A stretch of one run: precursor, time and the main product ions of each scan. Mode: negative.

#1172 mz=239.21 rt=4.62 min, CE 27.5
[
(222.14, 6)
(221.06, 100)
(195.00, 7)
(155.09, 4)
(128.95, 70)
(83.04, 4)
]

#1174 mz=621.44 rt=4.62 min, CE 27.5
[
(604.46, 19)
(603.45, 52)
(577.38, 6)
(560.53, 23)
(559.42, 78)
(536.51, 32)
(535.46, 100)
(487.37, 3)
]

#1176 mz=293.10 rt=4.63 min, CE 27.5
[
(236.03, 100)
(221.08, 38)
]

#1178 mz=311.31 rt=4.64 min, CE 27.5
[
(294.29, 9)
(293.23, 48)
(292.59, 5)
(250.25, 20)
(249.19, 100)
]

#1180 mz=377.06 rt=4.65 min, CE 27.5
[
(358.94, 7)
(358.29, 3)
(314.95, 100)
(293.08, 3)
]

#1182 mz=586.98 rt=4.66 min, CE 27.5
[
(569.36, 10)
(567.80, 7)
(546.41, 3)
(543.07, 7)
(542.13, 6)
(374.28, 5)
(333.34, 3)
(293.16, 100)
(292.20, 32)
(291.14, 34)
(256.89, 3)
(236.22, 51)
(221.09, 15)
]

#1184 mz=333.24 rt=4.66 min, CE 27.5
[
(315.23, 5)
(288.24, 19)
(287.18, 100)
(286.45, 23)
(285.21, 62)
(283.14, 5)
(259.21, 5)
(217.12, 6)
(205.06, 11)
(203.09, 5)
]

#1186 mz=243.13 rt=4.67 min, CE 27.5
[
(169.00, 22)
(125.02, 100)
]

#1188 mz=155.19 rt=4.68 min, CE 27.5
[
(155.01, 100)
(139.90, 2)
(137.07, 15)
(136.13, 4)
(127.98, 4)
(127.08, 15)
(124.95, 9)
(118.17, 1)
(113.04, 7)
(112.07, 3)
(111.06, 24)
(110.07, 1)
(96.88, 2)
(84.03, 1)
]

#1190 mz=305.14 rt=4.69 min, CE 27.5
[
(305.07, 3)
(278.18, 20)
(277.09, 100)
(263.11, 4)
(261.09, 3)
(251.08, 4)
(250.03, 4)
(249.09, 5)
]

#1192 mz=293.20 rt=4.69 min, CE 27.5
[
(250.23, 3)
(249.15, 41)
(236.12, 100)
(221.09, 38)
(194.13, 3)
(193.13, 39)
]

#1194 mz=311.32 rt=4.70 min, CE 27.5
[
(294.25, 9)
(293.23, 51)
(250.24, 17)
(249.19, 100)
]

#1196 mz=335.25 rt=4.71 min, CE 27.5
[
(318.30, 15)
(317.17, 67)
(299.24, 4)
(295.01, 15)
(292.32, 4)
(291.21, 18)
(274.31, 16)
(273.15, 100)
(271.27, 5)
]

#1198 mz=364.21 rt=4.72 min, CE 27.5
[
(321.31, 12)
(320.25, 95)
(319.00, 7)
(290.27, 11)
(264.17, 4)
(247.21, 9)
(246.19, 100)
]

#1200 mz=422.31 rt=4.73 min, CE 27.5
[
(407.17, 3)
(406.18, 6)
(405.14, 6)
(378.20, 4)
(377.12, 3)
(317.19, 11)
(316.12, 100)
(257.08, 6)
(256.01, 40)
(232.05, 22)
(229.09, 4)
(202.93, 21)
(150.96, 5)
(123.93, 42)
]

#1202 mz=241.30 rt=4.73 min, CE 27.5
[
(224.90, 4)
(224.07, 11)
(223.10, 100)
(197.15, 3)
(196.04, 6)
(195.09, 5)
(140.88, 49)
]

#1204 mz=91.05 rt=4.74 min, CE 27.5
[
(90.94, 100)
(88.95, 3)
(70.95, 7)
(59.03, 6)
]

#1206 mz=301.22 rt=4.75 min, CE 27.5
[
(227.07, 100)
]

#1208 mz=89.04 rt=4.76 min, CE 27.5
[
(88.95, 100)
(87.91, 4)
]

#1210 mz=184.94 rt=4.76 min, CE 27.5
[
(185.04, 48)
(166.89, 100)
(155.18, 10)
(153.89, 6)
(152.98, 14)
(151.92, 7)
(141.14, 61)
(140.35, 20)
(136.90, 6)
(124.89, 9)
(115.08, 19)
(96.94, 13)
(89.02, 64)
(68.85, 6)
]

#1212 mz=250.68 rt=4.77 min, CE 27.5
[
(240.56, 8)
(236.09, 9)
(235.11, 35)
(233.04, 28)
(232.00, 10)
(222.17, 8)
(220.14, 12)
(209.32, 8)
(207.18, 18)
(206.46, 100)
(188.84, 36)
(178.97, 6)
(175.01, 7)
(139.16, 7)
]

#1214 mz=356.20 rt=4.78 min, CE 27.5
[
(337.25, 4)
(263.02, 6)
(162.00, 100)
]

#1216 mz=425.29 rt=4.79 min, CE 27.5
[
(382.30, 23)
(381.21, 100)
(362.94, 9)
]

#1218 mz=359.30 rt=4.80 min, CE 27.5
[
(342.27, 9)
(341.16, 44)
(323.15, 6)
(316.20, 14)
(315.21, 72)
(298.27, 21)
(297.20, 100)
(281.16, 5)
(271.30, 11)
(217.17, 4)
(203.23, 6)
]

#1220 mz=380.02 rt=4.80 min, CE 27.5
[
(347.97, 100)
]

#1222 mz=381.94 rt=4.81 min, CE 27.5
[
(350.07, 100)
(349.01, 29)
(348.14, 3)
]

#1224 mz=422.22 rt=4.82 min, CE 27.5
[
(406.24, 5)
(317.19, 16)
(316.18, 100)
(256.00, 22)
(232.11, 16)
(203.01, 8)
(151.01, 3)
(123.94, 22)
]

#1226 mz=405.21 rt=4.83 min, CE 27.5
[
(388.31, 9)
(387.12, 35)
(374.24, 5)
(369.31, 3)
(362.25, 100)
(361.14, 11)
(360.31, 15)
(342.50, 6)
(332.14, 18)
(306.15, 3)
(288.20, 32)
(286.10, 4)
(243.25, 8)
(225.16, 68)
]

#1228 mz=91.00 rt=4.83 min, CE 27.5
[
(90.87, 100)
(89.04, 4)
(70.87, 10)
(59.01, 6)
]

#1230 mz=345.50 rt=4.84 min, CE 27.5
[
(327.44, 5)
(326.42, 25)
(325.37, 32)
(324.47, 18)
(313.27, 6)
(283.55, 10)
(282.45, 59)
(281.42, 100)
(280.41, 50)
(271.31, 5)
]

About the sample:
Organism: Rattus norvegicus
MS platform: Thermo Q Exactive Orbitrap
Material: brain tissue
Method: negative mode, reversed phase C18-PFP
This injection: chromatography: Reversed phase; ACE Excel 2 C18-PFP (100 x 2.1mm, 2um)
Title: Cocaine administration and withdrawal
Repository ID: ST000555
